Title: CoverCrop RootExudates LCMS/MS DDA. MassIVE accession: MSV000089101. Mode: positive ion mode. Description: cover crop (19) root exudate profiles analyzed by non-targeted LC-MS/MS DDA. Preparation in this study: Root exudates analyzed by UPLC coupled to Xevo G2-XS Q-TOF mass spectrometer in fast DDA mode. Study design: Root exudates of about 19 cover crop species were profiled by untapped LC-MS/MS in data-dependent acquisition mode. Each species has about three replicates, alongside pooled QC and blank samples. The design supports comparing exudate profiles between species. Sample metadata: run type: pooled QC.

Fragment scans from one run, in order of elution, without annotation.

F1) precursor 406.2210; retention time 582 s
strong (>30%): 89.0595 133.0886 102.0670 80.0544
medium (5-30%): 73.0285 124.0850 87.0447 80.0585 102.0745 146.1052 58.0410 296.1406 58.0468
weak (<5%): 366.2321 314.1807 71.0514 252.1412 73.0351 310.1758 270.7332 81.0760 165.1162

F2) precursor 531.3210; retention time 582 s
strong (>30%): 133.0867 89.0599 144.0767 177.1128
medium (5-30%): 166.0888 375.2010 221.1395 188.1042 331.1703 498.3091 166.0966 85.1012 419.2292 289.1675 117.0921 287.1524

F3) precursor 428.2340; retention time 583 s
strong (>30%): 89.0592 133.0850 124.0800 102.0643 89.0649 102.0705 80.0575 80.0523
medium (5-30%): 311.2959 428.2313 73.0322 227.0741 177.1192 87.0507 133.0984 311.3105 73.0274 210.0904 312.3141 113.0617 131.0761 225.0487

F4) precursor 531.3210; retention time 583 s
strong (>30%): 133.0867 89.0604 144.0765 177.1135
medium (5-30%): 375.1995 221.1399 166.0881 419.2280 188.1051 85.1027 188.0952 289.1613 331.1715 71.0874 210.1109 525.2885

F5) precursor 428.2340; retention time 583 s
strong (>30%): 89.0611 102.0677 133.0863 124.0806
medium (5-30%): 80.0574 73.0276 177.1107 428.2311 199.0070 58.0417 87.0479 369.2596 177.1175 134.0891 337.1823 311.2919 171.0224 121.1063 209.0937 117.0891
weak (<5%): 199.1118 114.0988

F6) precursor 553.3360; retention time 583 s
strong (>30%): 133.0865 89.0593 144.0773 177.1137
medium (5-30%): 221.1401 89.0639 166.0881 188.1025 289.1575 375.2019 419.2260 117.0905 331.1739 85.0999 375.2189 134.0915
weak (<5%): 525.2914 333.1906

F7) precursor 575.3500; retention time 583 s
strong (>30%): 133.0859 144.0777 89.0601 177.1133 166.0916
medium (5-30%): 375.2052 221.1409 188.1025 289.1654 542.3332 85.1026 141.1654 117.0908 419.2228 265.1660 333.1907 331.1709

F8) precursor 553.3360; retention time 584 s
strong (>30%): 133.0865 89.0605 144.0770 177.1151 166.0907
medium (5-30%): 221.1386 375.1980 188.1011 85.1007 141.1641 210.1205 419.2228 131.0700
weak (<5%): 122.0603

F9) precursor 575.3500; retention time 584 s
strong (>30%): 133.0863 89.0608 144.0780 166.0907 177.1127
medium (5-30%): 221.1421 375.2008 188.1034 289.1726 177.1245 265.1701 419.2263 117.0917 141.1649 134.0890
weak (<5%): 85.1046 210.1153

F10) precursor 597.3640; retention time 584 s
strong (>30%): 133.0862 144.0779 89.0613 166.0901 177.1132
medium (5-30%): 188.1023 564.3464 221.1400 375.2096 210.1287 122.0676 210.1133 141.1661 117.0909 569.3212 85.1010

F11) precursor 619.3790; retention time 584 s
strong (>30%): 133.0872 89.0608 144.0768 166.0893 177.1128
medium (5-30%): 586.3721 586.8621 586.3496 188.0997 375.2047 221.1469 419.2279 289.1635 141.1645 117.0919 166.1003 331.1805

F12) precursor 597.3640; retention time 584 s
strong (>30%): 133.0862 89.0604 144.0768 166.0895 177.1129
medium (5-30%): 188.1022 210.1176 564.3432 221.1352 85.1044 331.1752 333.1924 177.1223 375.1958 221.1459 188.1114 289.1642 419.2256

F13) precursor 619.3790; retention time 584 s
strong (>30%): 133.0868 89.0606 144.0767 166.0902 177.1136
medium (5-30%): 188.1036 586.3616 375.1964 221.1362 419.2227 210.1122 85.1018 331.1707 141.1625 221.1454 419.2436 463.2609 586.3906 117.0930

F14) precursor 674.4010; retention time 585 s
strong (>30%): 133.0851

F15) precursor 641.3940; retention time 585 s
strong (>30%): 133.0860 144.0768 89.0602 166.0914 177.1124 608.3748 188.1024 641.4012
medium (5-30%): 608.8738 221.1389 375.1983 134.0923 117.0897 289.1660 141.1619 210.1205 419.2290 333.1929

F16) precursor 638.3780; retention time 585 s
strong (>30%): 638.3723
medium (5-30%): 133.0860 89.0602 177.1127 616.3537
weak (<5%): 221.1377 616.8657 155.0971 609.3771 102.0674 608.8755 124.0799 199.1236 117.0931 146.0920 141.1668 87.0474 608.3713 85.0999 616.8428 80.0547 353.2233

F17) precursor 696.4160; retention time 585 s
strong (>30%): 696.4245
weak (<5%): 133.0860

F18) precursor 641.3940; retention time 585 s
strong (>30%): 133.0859 144.0768 89.0600 166.0897 641.3984 188.1034 608.3721
medium (5-30%): 177.1159 210.1161 221.1396 608.8710 375.1990 331.1719 177.1068 117.0917 289.1616 463.2547 89.0683 232.1309 608.8893 236.1666

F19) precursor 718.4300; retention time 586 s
strong (>30%): 718.4379

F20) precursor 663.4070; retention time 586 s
strong (>30%): 133.0860 144.0778 89.0601 166.0896 630.3843 177.1123 188.1024
medium (5-30%): 630.8967 221.1378 232.1291 210.1177 117.0905 89.0665 236.1669 166.0984 375.1947 309.1893 175.1037 630.8729 419.2246 134.0906 287.1446

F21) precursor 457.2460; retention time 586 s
strong (>30%): 254.1432 133.0939 89.0605 413.2607 203.0819 144.0799 124.0763 177.1133 362.6713
medium (5-30%): 133.0825 221.1702 129.1547 232.1195 376.1740

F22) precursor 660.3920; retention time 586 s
strong (>30%): 660.3860
medium (5-30%): 133.0863 177.1135 89.0603
weak (<5%): 638.3704 199.1263 221.1383 638.8702 155.0988 630.8894 131.0705 87.0453 124.0827 175.0964 102.0666 178.1167 85.1040 616.3618 141.1688 243.1552 102.0725 141.1606

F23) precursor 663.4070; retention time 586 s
strong (>30%): 133.0879 89.0609 166.0880 144.0737 177.1130 144.0823 663.4156 188.1039
medium (5-30%): 166.0960 630.3969 375.1992 221.1427 630.3696 210.1142 630.8933 161.1231 331.1754 188.0954 309.1908 117.0963 265.1706

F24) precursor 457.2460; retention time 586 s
strong (>30%): 457.2398 144.0758 133.0800 242.1149
medium (5-30%): 89.0587 124.0889 121.1007 133.0935 102.0685 236.1632 238.0764 73.0281 199.0977 320.8286 341.1087 183.0567 214.1586 399.1791 124.0806

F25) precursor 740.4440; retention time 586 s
strong (>30%): 740.4512
weak (<5%): 133.0847

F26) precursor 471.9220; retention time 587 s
strong (>30%): 349.1672 390.2032 349.1841 89.0622 350.1713 390.1890
medium (5-30%): 133.0854 457.2682 177.1094 316.3113 372.1750 106.0460 177.1181 102.0667 89.0573

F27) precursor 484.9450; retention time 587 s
strong (>30%): 484.9493 133.0864
medium (5-30%): 144.0765 89.0599 177.1112 166.0908
weak (<5%): 375.2035

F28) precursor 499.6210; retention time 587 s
strong (>30%): 133.0854 89.0613 177.1133 144.0821 144.0735
medium (5-30%): 221.1375 188.1023

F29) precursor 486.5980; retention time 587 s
strong (>30%): 365.1458
medium (5-30%): 124.0874 89.0698 133.0897 89.0629
weak (<5%): 144.0757 469.9332 431.2220 387.3202 383.1619 406.1936 370.4404

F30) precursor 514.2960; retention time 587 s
strong (>30%): 514.3004 133.0866
medium (5-30%): 89.0601 144.0769 166.0903 177.1124 221.1380 188.1115 210.1153 419.2257
